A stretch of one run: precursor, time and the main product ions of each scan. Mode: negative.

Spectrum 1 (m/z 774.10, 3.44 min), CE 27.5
strong (>30%): 714.22 718.91 758.53
medium (5-30%): 663.56 703.68 710.19 714.90 717.01 718.18 726.05 744.11 745.41 753.80 759.71 760.58 762.03
weak (<5%): 543.13 659.17 693.50 709.12 749.41 764.79

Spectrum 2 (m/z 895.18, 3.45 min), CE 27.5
strong (>30%): 850.28 864.93 865.59 870.97 871.59 879.82 880.51
medium (5-30%): 841.56 855.97 856.62 862.18 877.25
weak (<5%): 787.45 834.80 835.53 840.90 847.57

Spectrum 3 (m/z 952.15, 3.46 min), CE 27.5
strong (>30%): 921.90 922.64 928.26 936.88 937.56
medium (5-30%): 906.92 907.62 913.13 919.30 929.04 934.15
weak (<5%): 730.38 844.71 898.20 914.07 934.99

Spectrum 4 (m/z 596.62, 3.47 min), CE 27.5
strong (>30%): 576.69 586.43
medium (5-30%): 566.55 580.48 581.12
weak (<5%): 570.34 570.96

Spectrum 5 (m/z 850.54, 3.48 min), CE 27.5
strong (>30%): 739.60
medium (5-30%): 740.54
weak (<5%): 627.39

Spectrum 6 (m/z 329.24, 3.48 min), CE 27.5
strong (>30%): 271.24 311.20
medium (5-30%): 253.23 272.25 312.28
weak (<5%): 285.29

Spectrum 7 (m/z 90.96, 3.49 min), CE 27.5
strong (>30%): 90.90
medium (5-30%): 58.99 70.94
weak (<5%): 88.98

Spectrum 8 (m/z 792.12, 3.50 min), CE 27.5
strong (>30%): 747.80 774.28 780.27
medium (5-30%): 748.67 753.70 779.63 781.26
weak (<5%): 699.71 768.51

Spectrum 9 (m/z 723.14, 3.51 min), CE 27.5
strong (>30%): 707.81
medium (5-30%): 689.06 696.80 703.62 711.98
weak (<5%): 702.99 710.59

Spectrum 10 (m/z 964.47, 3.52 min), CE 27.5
strong (>30%): 943.98 949.88
medium (5-30%): 716.99 938.42 943.33 946.82 950.61 952.73

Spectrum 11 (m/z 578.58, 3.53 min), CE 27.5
strong (>30%): 566.11
medium (5-30%): 478.00 483.64 562.74 567.38 569.53

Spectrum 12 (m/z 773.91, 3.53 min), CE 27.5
strong (>30%): 758.55
medium (5-30%): 754.28
weak (<5%): 716.93 726.16 762.75

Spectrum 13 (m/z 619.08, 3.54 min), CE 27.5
strong (>30%): 606.68
medium (5-30%): 477.82 483.98 603.17 610.00
weak (<5%): 592.55 603.99

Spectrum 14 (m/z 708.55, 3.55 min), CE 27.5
strong (>30%): 684.57 693.49
medium (5-30%): 663.67 669.53 678.33 679.01 685.42
weak (<5%): 617.41 675.67 690.44 694.38

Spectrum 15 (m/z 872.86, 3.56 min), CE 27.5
strong (>30%): 828.60 854.85 860.50 861.17
medium (5-30%): 780.02 780.66 786.18 823.12 829.54 849.19 855.57
weak (<5%): 785.47 834.53 856.91

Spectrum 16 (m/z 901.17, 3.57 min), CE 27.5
strong (>30%): 885.77
medium (5-30%): 886.50 887.20

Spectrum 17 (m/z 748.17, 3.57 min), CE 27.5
strong (>30%): 703.52 714.42 732.47 736.99
medium (5-30%): 506.71 516.81 667.07 689.06 692.48 704.30 710.05 711.03 728.59
weak (<5%): 690.00 698.95 721.77 722.58 727.88

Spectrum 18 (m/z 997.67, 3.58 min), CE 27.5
strong (>30%): 976.93 982.78
medium (5-30%): 766.59 977.72 983.45 985.72
weak (<5%): 708.25 938.18 952.95 971.01 976.14 979.44 981.59

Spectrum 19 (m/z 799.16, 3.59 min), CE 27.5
strong (>30%): 754.48 765.39
medium (5-30%): 749.88 760.82 775.70 783.32 787.54 788.19
weak (<5%): 708.66 753.73 776.62 784.15

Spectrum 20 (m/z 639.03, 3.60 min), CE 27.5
strong (>30%): 603.29 612.02 626.52
medium (5-30%): 472.06 511.00 516.82 604.02 608.86 617.95 623.06 629.95
weak (<5%): 507.13 612.82 622.25

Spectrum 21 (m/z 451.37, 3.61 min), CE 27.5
strong (>30%): 225.10 433.33
medium (5-30%): 226.23 367.30 434.40
weak (<5%): 351.24

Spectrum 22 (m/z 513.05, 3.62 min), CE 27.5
strong (>30%): 451.40
medium (5-30%): 468.11 494.20 495.38 496.39
weak (<5%): 365.44 453.11 469.30

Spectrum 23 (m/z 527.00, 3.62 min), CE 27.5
strong (>30%): 451.47 512.26
medium (5-30%): 242.77 299.38 322.04 338.41 348.14 358.26 397.02 433.49 436.29 455.49 458.41 462.16 464.85 468.64 482.19 483.48 507.95 509.16 516.23
weak (<5%): 259.37

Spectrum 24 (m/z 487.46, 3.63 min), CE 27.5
strong (>30%): 412.34 443.32 451.42 469.25
medium (5-30%): 309.25 368.29 372.22 373.12 411.46 413.37 424.16 425.39 442.23 444.01 445.60 452.45 468.20 470.07
weak (<5%): 257.22 290.47 369.54 394.31

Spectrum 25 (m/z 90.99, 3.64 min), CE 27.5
strong (>30%): 90.95
medium (5-30%): 70.94
weak (<5%): 59.07 88.94

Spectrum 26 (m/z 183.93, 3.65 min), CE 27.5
strong (>30%): 89.05 124.87 138.98 165.05
medium (5-30%): 68.91 72.95 91.82 101.09 109.08 111.24 113.02 141.50 142.56 146.91 153.03 154.91 166.11
weak (<5%): 57.13 94.28 137.11 140.09 152.07

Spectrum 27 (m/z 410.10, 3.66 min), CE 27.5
strong (>30%): 263.06 281.09 392.28
medium (5-30%): 127.89 219.24 329.24 348.29 393.25
weak (<5%): 264.30 282.05 366.23 391.20

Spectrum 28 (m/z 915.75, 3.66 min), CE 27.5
strong (>30%): 906.68
medium (5-30%): 897.77 907.69
weak (<5%): 898.61

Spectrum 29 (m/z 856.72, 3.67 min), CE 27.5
strong (>30%): 797.12
medium (5-30%): 717.10 792.83 801.49 802.15 844.41
weak (<5%): 726.10 843.50

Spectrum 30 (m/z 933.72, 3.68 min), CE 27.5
strong (>30%): 681.69 710.13
medium (5-30%): 591.32 674.65 701.01 711.07 759.07 767.54 834.12 924.56 925.26
weak (<5%): 539.36 646.21 682.56 708.77 758.36 840.87 865.31 903.74

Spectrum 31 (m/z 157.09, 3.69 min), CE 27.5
strong (>30%): 157.02
medium (5-30%): 112.96 139.13
weak (<5%): 98.99 112.08 114.92 125.14 127.15 129.00 138.32

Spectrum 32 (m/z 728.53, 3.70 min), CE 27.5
strong (>30%): 697.94 704.19 708.17 711.49 713.56 714.19 718.36
medium (5-30%): 649.39 659.78 674.74 684.19 687.90 693.91 697.07 698.70 702.23 703.42 707.11 709.21 712.56 716.85 719.15

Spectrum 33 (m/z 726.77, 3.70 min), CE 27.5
strong (>30%): 711.28
medium (5-30%): 696.21 700.33 706.83 707.96 715.46
weak (<5%): 484.04 674.10 696.87 713.16

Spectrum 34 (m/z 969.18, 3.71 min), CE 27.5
strong (>30%): 948.38 949.18 954.36 955.18
medium (5-30%): 695.86 716.95 717.84 942.57 947.17 951.08 957.29
weak (<5%): 701.87 936.97 951.93 953.26

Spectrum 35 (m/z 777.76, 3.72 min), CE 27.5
strong (>30%): 762.10
medium (5-30%): 717.06 726.08 757.72 764.06 766.25

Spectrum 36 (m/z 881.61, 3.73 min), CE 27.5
strong (>30%): 793.25 821.80 826.37 847.87 848.52
medium (5-30%): 656.12 708.82 767.08 792.64 817.36 822.79 843.08 843.70 871.12
weak (<5%): 482.37 713.48 775.90 788.64 800.94 849.44 858.64 867.67

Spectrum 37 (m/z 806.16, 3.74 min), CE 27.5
strong (>30%): 790.72
medium (5-30%): 786.36

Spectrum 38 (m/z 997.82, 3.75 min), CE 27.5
strong (>30%): 745.66 774.20
medium (5-30%): 648.43 710.17 719.33 738.78 746.55 765.13 773.05 775.16 822.43 823.27 831.78 897.71 960.27 980.44 988.32
weak (<5%): 764.24 898.68 966.69 979.56 989.01

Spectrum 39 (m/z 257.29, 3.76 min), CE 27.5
strong (>30%): 195.11 239.19
medium (5-30%): 196.28 240.23

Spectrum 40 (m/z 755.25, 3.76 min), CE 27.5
strong (>30%): 739.88
medium (5-30%): 735.25 744.16
weak (<5%): 736.00 739.22

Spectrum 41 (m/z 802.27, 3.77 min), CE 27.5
strong (>30%): 757.83 768.80 786.90
medium (5-30%): 708.67 753.34 764.37 766.55 775.59 780.03 786.19 790.90
weak (<5%): 517.49 756.61 767.25 777.00

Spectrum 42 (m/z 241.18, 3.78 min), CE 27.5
strong (>30%): 198.14
medium (5-30%): 197.07 199.12
weak (<5%): 224.10 225.01 241.23

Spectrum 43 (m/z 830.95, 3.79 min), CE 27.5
strong (>30%): 786.39 797.22 815.17
medium (5-30%): 775.61 781.85 787.50 792.94 810.93 815.88 816.76 819.88
weak (<5%): 785.67 798.32

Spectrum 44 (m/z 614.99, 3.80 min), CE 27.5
strong (>30%): 581.64 599.33
medium (5-30%): 423.32 570.59 577.36 601.39 603.82
weak (<5%): 600.10

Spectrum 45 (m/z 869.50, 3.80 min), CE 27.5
strong (>30%): 738.38 739.47
weak (<5%): 522.34 618.46 659.49 694.53

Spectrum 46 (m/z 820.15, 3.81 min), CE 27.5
strong (>30%): 775.71 808.08
medium (5-30%): 487.38 702.15 702.93 724.01 769.76 797.95 801.90 804.31
weak (<5%): 472.38 496.23 761.02 765.71 793.26 796.70 799.25 802.85

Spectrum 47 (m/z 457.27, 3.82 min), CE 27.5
strong (>30%): 345.14 375.19 377.22
medium (5-30%): 311.14 313.20 343.14 346.17 376.37 378.15
weak (<5%): 314.28 414.08

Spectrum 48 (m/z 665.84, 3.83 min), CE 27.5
strong (>30%): 632.41
medium (5-30%): 628.06 652.16
weak (<5%): 487.65 653.82

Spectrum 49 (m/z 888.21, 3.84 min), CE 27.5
strong (>30%): 825.74 843.56 869.75 875.70
medium (5-30%): 472.38 487.39 496.41 800.83 826.81 833.40 837.47 844.48 865.70 870.55 871.95 876.75
weak (<5%): 795.24 838.31 866.44

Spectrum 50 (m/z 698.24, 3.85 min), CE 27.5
strong (>30%): 663.01 682.88
medium (5-30%): 421.63 423.24 431.87 441.62 664.02 675.87 682.25 687.31
weak (<5%): 678.38 685.91

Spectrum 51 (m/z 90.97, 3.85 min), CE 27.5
strong (>30%): 90.89
medium (5-30%): 70.93
weak (<5%): 59.03 89.03

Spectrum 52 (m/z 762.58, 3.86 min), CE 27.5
strong (>30%): 739.56 744.13 746.83 747.52
medium (5-30%): 731.98 735.17 736.35 742.48 743.47 750.28 751.43
weak (<5%): 727.24 738.08

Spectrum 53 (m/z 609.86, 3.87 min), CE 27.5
strong (>30%): 594.09 594.96 596.65 597.26 597.89 600.08
medium (5-30%): 316.88 423.45 580.88 585.65 587.92 588.84 590.27 591.46 599.15
weak (<5%): 550.51 559.39 563.54 581.87

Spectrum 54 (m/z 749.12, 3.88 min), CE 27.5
strong (>30%): 663.05
medium (5-30%): 421.87 648.00 663.77 664.42 692.08 715.22
weak (<5%): 349.33 654.30 702.21 703.40 715.99 737.63

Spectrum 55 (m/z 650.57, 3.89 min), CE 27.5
strong (>30%): 634.87 637.25 638.22
medium (5-30%): 316.87 614.66 618.21 628.36 630.99 631.69 632.42 634.02 639.38 640.80
weak (<5%): 535.74 607.25 629.09 636.17

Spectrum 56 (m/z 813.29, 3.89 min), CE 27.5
strong (>30%): 796.95 798.19 801.35
medium (5-30%): 741.93 745.95 749.22 750.37 751.31 753.40 754.04 757.96 788.92 793.02 793.80 799.20
weak (<5%): 738.46 743.37 785.69 789.69 791.38 799.98 802.34

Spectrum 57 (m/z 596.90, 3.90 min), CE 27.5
strong (>30%): 585.88
medium (5-30%): 423.41 563.53 573.93 578.45 580.42 581.41 584.82
weak (<5%): 556.31 577.09

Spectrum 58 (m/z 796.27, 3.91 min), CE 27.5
strong (>30%): 755.93 765.41 771.50 775.37 780.01 780.90 781.68 786.04
medium (5-30%): 717.01 726.83 727.49 741.52 755.24 759.35 760.03 766.27 769.54 770.42 772.28 774.15 776.33 783.78

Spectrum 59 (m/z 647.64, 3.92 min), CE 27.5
strong (>30%): 635.76
medium (5-30%): 607.05 609.64 614.48 628.25 630.65 631.27 632.03
weak (<5%): 592.32 610.83 632.68 633.37 638.36

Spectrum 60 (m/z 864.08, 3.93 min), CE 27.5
strong (>30%): 847.99
medium (5-30%): 764.08 799.54 803.43 809.40 835.65 838.09 841.75 842.55 844.08 851.73 853.35 853.96
weak (<5%): 725.77 768.13 774.06 819.31 820.05 837.38 839.94 843.42 845.56

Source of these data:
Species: Rattus norvegicus
Mass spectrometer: Thermo Q Exactive Orbitrap
Method: negative mode, reversed phase C18-PFP
Material: brain tissue
Run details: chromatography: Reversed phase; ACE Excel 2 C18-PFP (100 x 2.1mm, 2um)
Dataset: Cocaine administration and withdrawal
